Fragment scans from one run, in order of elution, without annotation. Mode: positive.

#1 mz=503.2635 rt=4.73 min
107.0510  23; 138.0938  24; 154.0889  5; 212.1105  4; 254.1216  8; 260.1322  6; 272.1325  100; 366.1757  21; 397.2191  4; 503.2625  14

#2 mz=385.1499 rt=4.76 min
107.0513  3; 120.0833  5; 124.0778  29; 138.0941  7; 180.1049  100; 243.1530  3; 269.1947  4; 287.2053  4; 303.1751  44; 313.2245  3

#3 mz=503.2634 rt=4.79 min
107.0510  24; 138.0938  25; 154.0889  6; 200.1103  4; 212.1103  4; 254.1217  7; 260.1323  7; 272.1326  100; 366.1758  26; 503.2625  14

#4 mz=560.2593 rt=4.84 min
107.0508  7; 121.0669  39; 123.0462  100; 129.0725  6; 137.0622  11; 149.0625  47; 157.0677  9; 175.0785  17; 187.0788  7; 205.0894  68

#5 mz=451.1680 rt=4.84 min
91.0557  7; 136.0539  5; 137.0621  23; 147.0468  5; 151.0778  14; 165.0578  11; 179.0733  56; 181.0527  16; 208.0762  5; 225.0795  100

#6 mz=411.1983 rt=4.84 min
107.0510  12; 117.0356  20; 119.0512  11; 145.0309  57; 147.0465  58; 149.0622  7; 177.0576  100; 235.1478  30; 265.1587  23; 411.1955  9

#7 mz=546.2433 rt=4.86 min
121.0670  35; 123.0462  100; 149.0623  45; 161.0625  10; 167.0732  44; 295.1001  13; 315.1276  25; 327.1277  47; 333.1384  16; 345.1396  16

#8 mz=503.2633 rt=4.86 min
107.0510  33; 138.0937  40; 154.0890  11; 200.1109  5; 212.1105  6; 254.1220  8; 260.1324  10; 272.1325  100; 366.1758  42; 503.2624  17

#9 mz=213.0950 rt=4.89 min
91.0558  56; 107.0511  18; 119.0513  100; 129.0721  6; 137.0621  10; 152.0646  6; 167.0883  8; 185.0991  6; 195.0841  9; 213.0946  56

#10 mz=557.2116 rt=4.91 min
65.0398  19; 111.0461  16; 125.0620  16; 151.0419  28; 153.0574  72; 213.0953  16; 253.0908  18; 299.0966  48; 325.1125  100; 331.1234  39

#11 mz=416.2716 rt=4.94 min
145.1035  15; 223.1513  19; 263.1833  11; 269.1581  13; 281.1944  32; 291.1285  19; 299.2059  45; 327.2003  20; 345.2111  28; 363.2227  100

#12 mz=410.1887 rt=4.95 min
79.0556  9; 105.0355  25; 106.0388  14; 107.0510  100; 108.0544  8; 119.0513  17; 213.0948  40; 267.0903  5; 269.0975  4; 321.0760  4

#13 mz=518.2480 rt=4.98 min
107.0511  100; 129.0720  21; 131.0517  32; 137.0622  89; 151.0779  34; 163.0782  81; 175.0784  73; 177.0936  37; 235.1003  78; 325.1478  30

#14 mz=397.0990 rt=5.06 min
97.0300  12; 113.0252  31; 125.0255  27; 147.0465  11; 153.0208  56; 165.0211  39; 183.0318  9; 273.0803  11; 277.0388  100; 397.0979  31

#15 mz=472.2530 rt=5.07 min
107.0509  9; 108.0464  7; 121.0670  5; 124.0778  9; 138.0939  7; 168.0685  8; 180.1050  100; 303.1757  21; 347.1657  30; 472.2532  10

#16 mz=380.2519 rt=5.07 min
81.0715  7; 85.0662  26; 97.0668  7; 189.0945  7; 239.1471  14; 253.1260  8; 257.1579  9; 309.1903  22; 327.2004  100; 345.2115  27

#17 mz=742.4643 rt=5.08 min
70.0663  100; 86.0980  31; 120.0830  12; 127.0888  25; 155.0841  16; 183.1522  37; 211.1472  19; 441.3163  22; 625.3774  9; 742.4594  14

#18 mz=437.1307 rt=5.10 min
95.0508  13; 123.0462  100; 147.0466  8; 153.0208  14; 165.0575  37; 179.0374  4; 273.0806  24

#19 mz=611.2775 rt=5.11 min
119.0512  20; 126.0242  17; 147.0466  100; 163.0421  11; 335.2425  14; 460.2597  9; 478.2700  20; 496.2808  7; 514.2919  15; 531.3181  7

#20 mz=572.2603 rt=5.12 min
107.0509  13; 121.0668  33; 123.0462  100; 137.0621  92; 149.0623  43; 167.0732  65; 175.0786  31; 187.0784  12; 205.0896  13; 341.1440  20

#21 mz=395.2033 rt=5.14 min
107.0511  8; 120.0829  17; 124.0776  22; 198.0948  13; 212.1103  34; 226.1265  41; 254.1201  7; 271.1248  100; 272.1324  55; 395.2029  82

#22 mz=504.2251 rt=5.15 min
107.0510  7; 108.0830  8; 109.1034  4; 122.0986  8; 148.0784  8; 212.1106  15; 226.1264  11; 254.1213  30; 379.1381  100; 504.2226  5

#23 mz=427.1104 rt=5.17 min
97.0301  36; 107.0510  40; 113.0253  16; 125.0255  62; 167.0368  81; 179.0372  46; 285.0805  43; 291.0547  100; 409.0972  17; 427.1090  31

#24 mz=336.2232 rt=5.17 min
60.0820  7; 79.0555  4; 85.0299  100; 91.0558  6; 105.0718  8; 119.0877  5; 147.1192  12; 166.0892  6; 277.1475  9; 336.2224  50

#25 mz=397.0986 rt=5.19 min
97.0301  33; 113.0252  37; 125.0254  57; 147.0465  33; 153.0208  71; 165.0210  67; 272.1322  55; 273.0799  38; 277.0387  100; 397.0978  95

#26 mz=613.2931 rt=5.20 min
126.0241  64; 208.0674  14; 209.1360  21; 227.1470  15; 319.2470  19; 337.2580  34; 462.2747  100; 480.2855  52; 498.2963  45; 516.3074  20

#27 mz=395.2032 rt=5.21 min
107.0509  10; 120.0829  14; 124.0779  24; 198.0948  15; 212.1107  33; 226.1264  41; 254.1220  9; 271.1247  100; 272.1323  61; 395.2028  93

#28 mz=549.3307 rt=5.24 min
107.0510  29; 126.0241  54; 171.1195  9; 197.1357  11; 307.2468  13; 335.2422  12; 460.2598  18; 478.2698  100; 496.2809  29; 514.2890  18

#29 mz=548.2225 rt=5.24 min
79.0555  8; 93.0714  6; 95.0872  10; 105.0353  13; 107.0510  100; 126.0241  31; 387.2592  16; 388.2635  14; 512.2763  38; 513.2787  33

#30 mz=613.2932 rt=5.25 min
126.0241  64; 208.0674  14; 209.1359  21; 227.1468  17; 319.2471  19; 337.2578  32; 462.2746  100; 480.2856  57; 498.2963  50; 516.3071  19

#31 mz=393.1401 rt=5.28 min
107.0510  30; 121.0304  6; 147.0467  15; 149.0261  18; 167.0368  33; 179.0370  100; 197.0480  27; 287.0959  48; 299.0966  74; 393.1385  9

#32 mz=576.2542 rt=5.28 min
69.0347  6; 105.0354  100; 107.0509  44; 127.0410  8; 137.0621  48; 138.0655  8; 231.0688  5; 267.0907  56; 301.0759  8; 576.2505  6

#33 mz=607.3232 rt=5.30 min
120.0830  6; 124.0778  20; 138.0937  6; 164.0736  5; 180.1049  100; 303.1753  49; 482.2336  8

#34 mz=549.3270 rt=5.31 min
69.0347  9; 105.0353  100; 106.0387  29; 107.0510  51; 108.0543  14; 127.0412  8; 267.0906  24; 268.0940  16; 478.2702  3

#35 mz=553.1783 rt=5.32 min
53.0398  4; 69.0347  6; 95.0509  4; 105.0353  100; 107.0509  5; 181.0502  12; 191.0369  6; 209.0484  15; 311.0966  13; 553.1776  40

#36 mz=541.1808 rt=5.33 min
107.0510  26; 141.0207  5; 147.0467  9; 153.0209  19; 165.0210  100; 183.0319  26; 191.0370  4; 273.0804  53; 285.0802  79; 379.1237  17

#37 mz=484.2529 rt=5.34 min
110.0620  10; 152.0733  20; 166.0892  14; 180.1051  18; 271.1485  20; 299.1452  5; 303.1752  11; 331.1705  29; 359.1658  100; 484.2518  5

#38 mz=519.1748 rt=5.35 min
97.0300  21; 107.0510  100; 119.0513  23; 123.0462  24; 125.0255  46; 165.0213  18; 167.0368  28; 213.0948  28; 319.0860  27; 413.0929  30

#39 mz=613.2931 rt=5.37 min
126.0241  65; 208.0675  15; 209.1360  21; 227.1473  18; 319.2475  23; 337.2578  35; 462.2749  100; 480.2858  56; 498.2966  45; 516.3074  22

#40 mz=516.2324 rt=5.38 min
107.0510  36; 119.0512  14; 126.0242  7; 167.0883  7; 185.0991  6; 195.0838  6; 211.0787  7; 213.0946  100; 225.0946  27; 319.1380  27

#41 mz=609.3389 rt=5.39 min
119.0511  4; 120.0828  4; 124.0778  22; 138.0939  7; 147.0466  22; 164.0735  4; 180.1050  100; 301.0761  8; 303.1754  44; 484.2523  4

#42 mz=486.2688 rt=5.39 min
108.0827  11; 134.0624  8; 152.0734  63; 166.0891  9; 168.1049  20; 180.1051  100; 194.0845  42; 293.1909  13; 305.1911  16; 486.2663  12

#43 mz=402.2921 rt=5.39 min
60.0820  14; 69.0711  5; 81.0713  3; 85.0299  100; 93.0714  4; 95.0872  9; 121.1034  4; 177.1661  3; 259.1955  9; 402.2916  73

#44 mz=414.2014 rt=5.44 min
85.0299  10; 95.0872  9; 123.0461  9; 123.0826  10; 126.0242  31; 151.0780  100; 191.1099  16; 264.1314  6; 271.1738  6; 289.1846  11

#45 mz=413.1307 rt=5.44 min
107.0510  41; 123.0462  100; 135.0465  10; 139.0415  19; 151.0780  11; 163.0419  13; 179.0370  27; 288.1284  11; 289.0754  16; 301.0759  21

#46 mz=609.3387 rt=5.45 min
120.0829  5; 124.0779  24; 136.0781  4; 136.1145  3; 138.0939  7; 164.0736  12; 180.1050  100; 287.1429  6; 303.1755  42; 484.2521  17

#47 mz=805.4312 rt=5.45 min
124.0779  9; 136.0782  9; 164.0734  15; 180.1051  65; 272.1324  9; 303.1759  22; 343.1708  100; 344.1786  11; 591.3257  41; 593.3419  8

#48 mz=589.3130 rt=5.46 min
137.0621  12; 299.1435  13; 318.1665  9; 333.1888  39; 346.1968  87; 348.2130  22; 406.2192  25; 464.2257  72; 465.2342  31; 589.3118  100

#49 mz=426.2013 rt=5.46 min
85.0300  10; 109.1033  10; 126.0241  13; 137.0984  11; 149.0988  8; 165.0942  100; 203.1096  20; 283.1736  14; 301.1852  29; 426.2027  31

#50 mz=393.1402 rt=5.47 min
97.0667  10; 107.0510  48; 119.0511  8; 147.0466  33; 149.0262  13; 167.0368  57; 179.0370  72; 197.0481  20; 287.0962  100; 299.0964  46

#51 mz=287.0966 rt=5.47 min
67.0190  5; 91.0558  6; 111.0462  3; 119.0511  17; 147.0466  52; 167.0368  100; 185.0482  4; 287.0961  81

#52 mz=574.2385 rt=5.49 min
69.0348  6; 95.0507  3; 105.0353  100; 107.0510  43; 127.0409  8; 231.0694  3; 249.0793  4; 267.0909  46; 574.2383  14

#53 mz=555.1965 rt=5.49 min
107.0511  100; 147.0462  25; 167.0370  42; 179.0372  37; 209.0486  33; 233.0487  22; 287.0960  74; 299.0967  30; 353.1073  15; 413.1295  13

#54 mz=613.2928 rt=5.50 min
126.0241  63; 180.1051  14; 209.1360  20; 227.1472  15; 319.2474  22; 337.2579  35; 462.2748  100; 480.2856  52; 498.2965  47; 516.3079  18

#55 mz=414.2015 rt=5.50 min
95.0871  7; 123.0825  10; 126.0242  29; 151.0780  100; 177.0937  5; 191.1102  16; 264.1316  6; 271.1741  7; 276.1310  5; 289.1852  11

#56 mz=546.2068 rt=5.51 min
69.0348  9; 105.0354  100; 107.0510  36; 127.0413  8; 231.0690  4; 249.0799  4; 267.0908  30

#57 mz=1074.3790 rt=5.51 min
69.0348  7; 105.0353  100; 107.0510  41; 127.0410  8; 231.0691  4; 267.0906  44; 373.1340  4

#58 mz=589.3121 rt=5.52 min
211.1264  10; 299.1440  10; 318.1648  15; 333.1889  41; 346.1970  89; 348.2126  26; 406.2179  26; 464.2259  72; 465.2336  49; 589.3119  100

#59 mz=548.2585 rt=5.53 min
69.0347  10; 105.0353  100; 106.0387  32; 107.0509  54; 108.0543  12; 147.0465  29; 159.0468  14; 253.0901  35; 267.0909  16; 268.0942  15

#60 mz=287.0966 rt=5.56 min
67.0191  5; 91.0559  7; 119.0512  17; 123.0462  4; 147.0466  47; 167.0368  100; 185.0478  3; 287.0961  88

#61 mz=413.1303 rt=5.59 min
97.0301  29; 107.0509  100; 121.0305  32; 125.0255  61; 168.1045  16; 183.0685  30; 195.0683  17; 289.1106  14; 293.1913  18; 413.1301  63

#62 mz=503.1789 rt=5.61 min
107.0510  100; 123.0462  52; 139.0414  14; 147.0466  18; 151.0416  53; 163.0417  42; 245.0851  15; 257.0849  34; 303.0912  19; 351.1281  63

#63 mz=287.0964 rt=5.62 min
67.0191  5; 91.0558  7; 111.0458  4; 113.0617  3; 119.0512  24; 123.0831  4; 147.0467  53; 167.0368  100; 269.0847  4; 287.0960  97

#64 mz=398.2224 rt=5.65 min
107.0510  19; 108.0543  8; 120.0827  6; 212.1103  6; 213.1149  5; 254.1215  7; 255.1249  7; 257.1088  4; 272.1325  100; 273.1357  88

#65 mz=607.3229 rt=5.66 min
106.0669  8; 148.0782  48; 166.0891  100; 273.1645  6; 291.1751  42; 607.3215  3

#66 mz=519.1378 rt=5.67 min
97.0301  16; 107.0510  33; 113.0252  31; 125.0255  33; 153.0208  14; 165.0210  41; 177.0211  13; 277.0385  19; 289.0389  44; 383.0821  100

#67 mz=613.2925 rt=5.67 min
126.0241  69; 199.1513  14; 209.1360  22; 227.1468  17; 319.2472  22; 337.2579  38; 462.2748  100; 480.2853  55; 498.2964  45; 516.3082  19

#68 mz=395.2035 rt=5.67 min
107.0510  100; 139.0413  35; 165.0210  98; 183.0319  37; 212.1104  34; 226.1263  37; 271.1246  92; 272.1324  77; 301.0756  52; 395.2027  96

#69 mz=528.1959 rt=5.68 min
69.0347  9; 105.0353  100; 123.0462  26; 127.0411  7; 249.0797  4; 267.0906  17

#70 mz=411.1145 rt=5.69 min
97.0301  21; 113.0254  19; 125.0255  40; 147.0467  21; 167.0368  98; 179.0370  64; 197.0479  10; 287.0962  30; 291.0548  100; 411.1138  50

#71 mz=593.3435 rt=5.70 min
136.0782  13; 164.0733  12; 211.1271  13; 225.1426  12; 285.1647  43; 343.1705  56; 344.1783  100; 468.2570  14; 469.2644  10; 593.3425  84

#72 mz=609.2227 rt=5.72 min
107.0510  100; 119.0512  36; 123.0462  39; 151.0416  42; 163.0417  75; 213.0946  35; 257.0851  53; 351.1281  25; 409.1347  28; 457.1720  70

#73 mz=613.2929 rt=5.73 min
126.0242  65; 199.1517  15; 209.1361  20; 227.1471  16; 319.2472  19; 337.2580  38; 462.2751  100; 480.2856  62; 498.2968  46; 516.3079  22

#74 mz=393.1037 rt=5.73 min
107.0510  11; 121.0306  15; 173.0631  8; 179.0370  30; 229.0536  9; 287.0606  23; 287.0964  7; 299.0607  88; 299.0965  14; 393.1027  100

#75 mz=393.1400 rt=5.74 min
107.0510  12; 121.0305  17; 167.0369  4; 173.0627  9; 179.0368  34; 229.0532  11; 287.0601  26; 287.0957  6; 299.0603  100; 299.0955  12

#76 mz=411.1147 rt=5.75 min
97.0301  24; 107.0509  48; 113.0252  21; 125.0254  41; 147.0468  33; 167.0367  99; 179.0370  75; 287.0959  37; 291.0548  100; 411.1142  65

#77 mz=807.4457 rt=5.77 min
180.1050  100; 285.1645  18; 303.1752  16; 305.1906  9; 343.1712  22; 344.1784  29; 593.3411  19; 595.3562  10; 701.4001  10; 807.4454  13

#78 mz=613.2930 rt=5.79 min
126.0241  66; 199.1515  13; 209.1359  21; 227.1467  16; 319.2471  18; 337.2577  35; 462.2745  100; 480.2853  57; 498.2965  47; 516.3083  19

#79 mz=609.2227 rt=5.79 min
107.0510  100; 119.0511  38; 123.0462  41; 151.0417  45; 163.0418  79; 181.0527  22; 213.0949  32; 257.0852  60; 409.1358  21; 457.1719  69

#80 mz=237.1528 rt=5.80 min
95.0873  10; 119.0877  17; 123.0825  29; 135.1190  16; 137.0986  44; 159.1197  38; 161.0992  15; 177.1306  20; 179.1097  100; 237.1527  7

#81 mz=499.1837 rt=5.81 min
107.0510  25; 119.0510  22; 147.0465  31; 167.0367  56; 179.0369  95; 197.0479  21; 213.0945  61; 287.0962  100; 299.0962  63; 393.1393  33

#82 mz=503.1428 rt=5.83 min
107.0510  56; 113.0252  40; 125.0255  58; 147.0465  54; 165.0210  98; 277.0386  57; 289.0392  47; 383.0825  40; 397.0978  59; 503.1419  100

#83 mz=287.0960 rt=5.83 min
67.0190  4; 91.0557  6; 111.0459  3; 119.0512  20; 123.0459  3; 147.0465  55; 167.0367  100; 287.0960  88

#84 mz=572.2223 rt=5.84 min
69.0347  7; 103.0560  12; 107.0510  10; 127.0412  5; 131.0514  100; 275.0959  4; 293.1067  23

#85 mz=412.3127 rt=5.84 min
105.0717  9; 107.0874  8; 119.0877  8; 159.1195  8; 171.1197  13; 213.1672  9; 281.2308  10; 323.2423  9; 341.2529  100; 359.2637  47

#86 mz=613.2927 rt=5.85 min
126.0243  64; 199.1515  15; 209.1361  23; 227.1468  14; 319.2476  21; 337.2581  37; 462.2749  100; 480.2859  62; 498.2969  52; 516.3078  20

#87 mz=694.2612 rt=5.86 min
91.0558  4; 105.0354  67; 107.0510  13; 119.0513  16; 147.0466  100; 253.0901  10; 395.1190  7; 413.1296  9; 501.1631  4

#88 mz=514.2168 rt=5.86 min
79.0556  4; 105.0353  23; 107.0510  100; 119.0511  4; 213.0946  17; 267.0909  8

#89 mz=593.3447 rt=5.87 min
136.0782  14; 164.0733  13; 180.1051  11; 211.1266  12; 225.1419  10; 285.1645  32; 343.1707  50; 344.1778  100; 468.2556  11; 593.3424  97

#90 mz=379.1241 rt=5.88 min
107.0510  21; 141.0208  5; 147.0465  7; 153.0207  11; 165.0211  100; 183.0320  18; 273.0802  18; 285.0805  34; 379.1237  30

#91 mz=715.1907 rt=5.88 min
107.0510  21; 119.0511  11; 123.0462  8; 151.0412  11; 163.0419  17; 213.0946  16; 257.0855  13; 409.1331  11; 563.2154  10; 715.1907  100

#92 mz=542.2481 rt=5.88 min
79.0557  3; 95.0874  4; 105.0356  15; 107.0510  100; 144.0471  6; 151.0780  4; 162.1157  8; 213.0937  17; 236.7674  3; 267.0901  17

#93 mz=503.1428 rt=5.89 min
107.0510  100; 125.0255  29; 147.0468  29; 165.0210  60; 213.0945  28; 277.0388  27; 285.0802  30; 289.0379  27; 397.0986  34; 503.1418  54

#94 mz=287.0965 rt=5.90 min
67.0190  4; 91.0558  8; 107.0508  4; 111.0461  4; 119.0512  22; 147.0465  49; 167.0368  100; 226.2206  4; 287.0961  86

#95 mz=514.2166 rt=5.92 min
79.0555  5; 105.0353  27; 107.0510  100; 119.0512  5; 213.0947  17; 267.0904  9

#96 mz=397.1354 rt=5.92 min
107.0510  33; 123.0462  100; 139.0414  62; 163.0417  18; 165.0570  17; 181.0526  20; 272.1328  25; 285.0798  10; 291.0913  14; 303.0919  30

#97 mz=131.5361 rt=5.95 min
69.0711  5; 79.0002  4; 86.0978  100; 88.0057  76; 97.0112  42; 115.9662  13; 116.9736  4

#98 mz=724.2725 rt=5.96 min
105.0353  84; 107.0510  10; 117.0355  11; 137.0619  6; 145.0308  41; 151.0415  8; 177.0576  100; 283.1010  17; 425.1300  8; 443.1412  11

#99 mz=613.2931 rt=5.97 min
126.0241  54; 208.0675  13; 209.1360  18; 227.1470  14; 319.2473  19; 337.2581  35; 462.2748  100; 480.2854  52; 498.2964  45; 516.3070  18

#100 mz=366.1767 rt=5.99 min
79.0557  8; 85.0299  16; 94.0666  10; 107.0510  100; 151.0779  13; 154.0885  19; 191.1096  4; 200.1107  6; 260.1318  21; 366.1761  39

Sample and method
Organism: Mus musculus
Mass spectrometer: Q Exactive
Dataset: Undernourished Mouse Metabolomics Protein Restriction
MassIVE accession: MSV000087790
